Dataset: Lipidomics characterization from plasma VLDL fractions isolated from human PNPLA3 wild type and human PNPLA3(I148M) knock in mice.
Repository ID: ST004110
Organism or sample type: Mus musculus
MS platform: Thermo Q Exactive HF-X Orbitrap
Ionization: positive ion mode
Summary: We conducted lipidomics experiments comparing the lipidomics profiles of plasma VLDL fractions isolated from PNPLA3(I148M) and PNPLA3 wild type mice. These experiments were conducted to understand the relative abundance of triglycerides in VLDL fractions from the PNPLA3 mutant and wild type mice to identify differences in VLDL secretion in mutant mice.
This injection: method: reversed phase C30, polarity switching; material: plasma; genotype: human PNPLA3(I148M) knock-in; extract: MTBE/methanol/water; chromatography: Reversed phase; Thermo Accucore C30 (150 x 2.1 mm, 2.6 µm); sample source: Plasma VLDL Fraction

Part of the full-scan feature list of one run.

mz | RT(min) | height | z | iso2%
740.5788 | 17.04 | 1.2e5 | - | -
261.1961 | 17.04 | 1.1e5 | - | -
407.3348 | 17.04 | 1.1e5 | - | -
212.1758 | 17.04 | 1.1e5 | - | -
217.1197 | 17.04 | 1.1e5 | - | -
409.3717 | 17.05 | 1.2e5 | - | -
341.2299 | 17.05 | 1.1e5 | - | -
294.2276 | 17.07 | 1.1e5 | - | -
313.2348 | 17.07 | 1.0e5 | - | -
542.4268 | 17.08 | 1.7e5 | - | -
747.5660 | 17.08 | 9.7e4 | - | -
228.1169 | 17.10 | 1.3e5 | - | -
790.5892 | 17.10 | 1.0e5 | - | -
266.1385 | 17.10 | 9.4e4 | - | -
552.4779 | 17.11 | 4.7e5 | 1 | -
729.6890 | 17.11 | 3.0e5 | 1 | -
843.7663 | 17.11 | 1.4e5 | - | -
1071.9398 | 17.11 | 1.3e5 | - | -
392.2879 | 17.11 | 1.3e5 | - | -
272.9697 | 17.11 | 1.2e5 | - | -
754.6951 | 17.13 | 1.6e5 | - | -
747.5233 | 17.13 | 1.2e5 | - | -
961.8320 | 17.14 | 3.4e5 | - | -
499.4034 | 17.14 | 1.3e5 | - | -
261.2423 | 17.14 | 9.6e4 | - | -
939.8493 | 17.16 | 3.4e5 | 1 | 45
321.2642 | 17.16 | 1.2e5 | - | -
564.4471 | 17.19 | 3.2e5 | - | -
372.2802 | 17.19 | 2.0e5 | - | -
534.5443 | 17.19 | 1.5e5 | - | -
333.2397 | 17.19 | 1.3e5 | - | -
277.2020 | 17.19 | 1.3e5 | - | -
282.1921 | 17.19 | 1.1e5 | - | -
353.1931 | 17.19 | 1.1e5 | - | -
275.1464 | 17.19 | 1.1e5 | - | -
302.2336 | 17.19 | 1.0e5 | - | -
549.4849 | 17.20 | 2.3e5 | - | -
623.5010 | 17.20 | 1.5e5 | - | -
235.1915 | 17.20 | 1.3e5 | - | -
263.1866 | 17.20 | 1.2e5 | - | -
281.2335 | 17.20 | 1.2e5 | - | -
601.4720 | 17.20 | 1.1e5 | - | -
522.5075 | 17.22 | 1.5e5 | - | -
340.3322 | 17.22 | 1.4e5 | - | -
279.1574 | 17.22 | 1.3e5 | - | -
378.3212 | 17.22 | 1.3e5 | - | -
291.2537 | 17.22 | 1.3e5 | - | -
343.2457 | 17.22 | 1.2e5 | - | -
585.4772 | 17.22 | 1.2e5 | - | -
364.3053 | 17.22 | 1.2e5 | - | -
409.2550 | 17.22 | 1.2e5 | - | -
215.1390 | 17.22 | 1.1e5 | - | -
354.2849 | 17.22 | 1.1e5 | - | -
265.1326 | 17.22 | 1.0e5 | - | -
267.1929 | 17.25 | 1.3e5 | - | -
281.1599 | 17.25 | 1.2e5 | - | -
430.3644 | 17.25 | 1.1e5 | - | -
271.1765 | 17.25 | 1.0e5 | - | -
787.6677 | 17.26 | 4.0e5 | 1 | -
261.0658 | 17.26 | 3.2e5 | - | -
689.6438 | 17.26 | 1.1e5 | - | -
321.2035 | 17.26 | 1.1e5 | - | -
703.5402 | 17.27 | 1.4e5 | - | -
476.3067 | 17.27 | 1.2e5 | - | -
278.1601 | 17.27 | 1.2e5 | - | -
294.2277 | 17.27 | 1.1e5 | - | -
286.2376 | 17.27 | 1.1e5 | - | -
723.5173 | 17.27 | 1.1e5 | - | -
550.5396 | 17.27 | 1.0e5 | - | -
222.1712 | 17.27 | 1.0e5 | - | -
466.3754 | 17.29 | 1.1e5 | - | -
744.6736 | 17.30 | 1.1e5 | - | -
577.5680 | 17.32 | 2.7e5 | 1 | -
356.2853 | 17.32 | 2.0e5 | - | -
381.3405 | 17.32 | 1.4e5 | - | -
496.3851 | 17.32 | 1.4e5 | - | -
251.2230 | 17.32 | 1.3e5 | - | -
243.0193 | 17.32 | 1.3e5 | - | -
309.1672 | 17.32 | 1.2e5 | - | -
589.6037 | 17.32 | 1.0e5 | - | -
534.5440 | 17.33 | 1.3e5 | - | -
368.3159 | 17.35 | 1.2e5 | - | -
235.1916 | 17.36 | 1.1e5 | - | -
313.1982 | 17.38 | 1.9e5 | - | -
356.9092 | 17.38 | 1.1e5 | - | -
253.1772 | 17.38 | 9.4e4 | - | -
265.1774 | 17.39 | 1.1e5 | - | -
432.2382 | 17.41 | 1.3e5 | - | -
343.2456 | 17.41 | 1.2e5 | - | -
341.1116 | 17.42 | 1.2e5 | - | -
390.2980 | 17.42 | 9.9e4 | - | -
456.4201 | 17.44 | 1.9e5 | - | -
261.2424 | 17.44 | 1.2e5 | - | -
241.1546 | 17.44 | 1.2e5 | - | -
668.6181 | 17.44 | 1.1e5 | - | -
212.1394 | 17.44 | 1.1e5 | - | -
223.0699 | 17.44 | 1.0e5 | - | -
497.4245 | 17.45 | 1.4e5 | - | -
409.2551 | 17.45 | 1.1e5 | - | -
341.2298 | 17.45 | 9.9e4 | - | -
341.1569 | 17.47 | 1.3e5 | - | -
240.1531 | 17.47 | 1.3e5 | - | -
751.6328 | 17.47 | 1.2e5 | - | -
483.2721 | 17.47 | 9.7e4 | - | -
245.1608 | 17.47 | 9.6e4 | - | -
421.3520 | 17.48 | 1.8e5 | - | -
744.6734 | 17.48 | 1.3e5 | - | -
279.1577 | 17.48 | 1.3e5 | - | -
271.1765 | 17.48 | 1.1e5 | - | -
615.5807 | 17.49 | 3.0e5 | 1 | -
369.2977 | 17.49 | 2.3e5 | - | -
723.5146 | 17.49 | 1.0e5 | - | -
593.5982 | 17.51 | 3.5e5 | - | -
221.1012 | 17.51 | 1.6e5 | - | -
210.0985 | 17.51 | 1.0e5 | - | -
222.1348 | 17.53 | 1.3e5 | - | -
307.1880 | 17.53 | 9.7e4 | - | -
732.5477 | 17.54 | 1.4e5 | - | -
356.9094 | 17.54 | 1.0e5 | - | -
650.6651 | 17.54 | 1.0e5 | - | -
546.2856 | 17.57 | 1.5e5 | - | -
578.5708 | 17.57 | 1.4e5 | - | -
286.2377 | 17.57 | 1.2e5 | - | -
261.1963 | 17.57 | 1.2e5 | - | -
279.1442 | 17.57 | 1.0e5 | - | -
797.6275 | 17.58 | 1.8e5 | - | -
211.1441 | 17.58 | 1.1e5 | - | -
740.5788 | 17.58 | 1.1e5 | - | -
792.6715 | 17.60 | 2.3e5 | 1 | -
287.1466 | 17.60 | 2.0e5 | - | -
228.1456 | 17.60 | 1.5e5 | - | -
263.1493 | 17.60 | 1.5e5 | - | -
248.1868 | 17.60 | 1.2e5 | - | -
335.2190 | 17.60 | 1.2e5 | - | -
233.1536 | 17.60 | 1.2e5 | - | -
213.0869 | 17.61 | 2.4e5 | - | -
740.6408 | 17.61 | 1.6e5 | - | -
339.2140 | 17.61 | 1.5e5 | - | -
506.5132 | 17.61 | 1.4e5 | - | -
321.2644 | 17.61 | 1.2e5 | - | -
245.1361 | 17.61 | 1.1e5 | - | -
349.2347 | 17.61 | 1.1e5 | - | -
320.2558 | 17.61 | 1.1e5 | - | -
240.1080 | 17.61 | 9.9e4 | - | -
299.2195 | 17.61 | 9.5e4 | - | -
215.1755 | 17.63 | 1.5e5 | - | -
745.5961 | 17.63 | 1.4e5 | - | -
409.1983 | 17.63 | 1.2e5 | - | -
341.1118 | 17.63 | 1.2e5 | - | -
273.1313 | 17.63 | 1.1e5 | - | -
367.1706 | 17.63 | 9.6e4 | - | -
637.6248 | 17.64 | 1.5e5 | - | -
429.3189 | 17.64 | 1.4e5 | - | -
207.1493 | 17.64 | 1.3e5 | - | -
557.4459 | 17.64 | 1.2e5 | - | -
1071.9402 | 17.64 | 1.2e5 | - | -
256.0870 | 17.64 | 1.2e5 | - | -
270.1559 | 17.64 | 1.1e5 | - | -
716.5525 | 17.66 | 1.7e5 | - | -
240.1899 | 17.66 | 1.3e5 | - | -
589.6035 | 17.66 | 1.2e5 | - | -
723.5152 | 17.66 | 1.2e5 | - | -
355.2455 | 17.66 | 1.0e5 | - | -
212.1758 | 17.66 | 9.9e4 | - | -
956.8761 | 17.67 | 1.9e5 | - | -
281.2335 | 17.67 | 1.1e5 | - | -
919.8817 | 17.69 | 1.7e5 | - | -
277.2021 | 17.70 | 1.3e5 | - | -
271.1765 | 17.70 | 1.3e5 | - | -
364.3056 | 17.70 | 1.0e5 | - | -
313.1983 | 17.72 | 1.9e5 | - | -
224.8184 | 17.72 | 1.3e5 | - | -
551.2408 | 17.73 | 1.6e5 | - | -
744.6736 | 17.73 | 1.4e5 | - | -
263.1866 | 17.73 | 1.2e5 | - | -
541.4509 | 17.73 | 1.1e5 | - | -
466.3755 | 17.73 | 1.0e5 | - | -
279.1575 | 17.73 | 1.0e5 | - | -
211.0927 | 17.75 | 1.6e5 | - | -
535.5025 | 17.75 | 1.4e5 | - | -
390.2980 | 17.75 | 1.3e5 | - | -
228.1169 | 17.75 | 1.1e5 | - | -
249.1556 | 17.76 | 1.6e5 | - | -
293.1721 | 17.76 | 1.5e5 | - | -
228.1456 | 17.76 | 1.2e5 | - | -
747.5240 | 17.76 | 1.1e5 | - | -
510.4025 | 17.76 | 1.1e5 | - | -
302.2336 | 17.76 | 1.1e5 | - | -
353.2298 | 17.76 | 1.1e5 | - | -
293.1968 | 17.76 | 1.1e5 | - | -
229.1913 | 17.76 | 1.0e5 | - | -
270.1560 | 17.76 | 1.0e5 | - | -
668.6175 | 17.76 | 1.0e5 | - | -
224.1587 | 17.76 | 1.0e5 | - | -
267.1435 | 17.76 | 1.0e5 | - | -
801.4945 | 17.76 | 9.6e4 | - | -
987.8466 | 17.78 | 1.3e5 | - | -
266.1476 | 17.78 | 1.2e5 | - | -
272.1856 | 17.78 | 1.1e5 | - | -
676.6034 | 17.79 | 3.4e5 | 1 | -
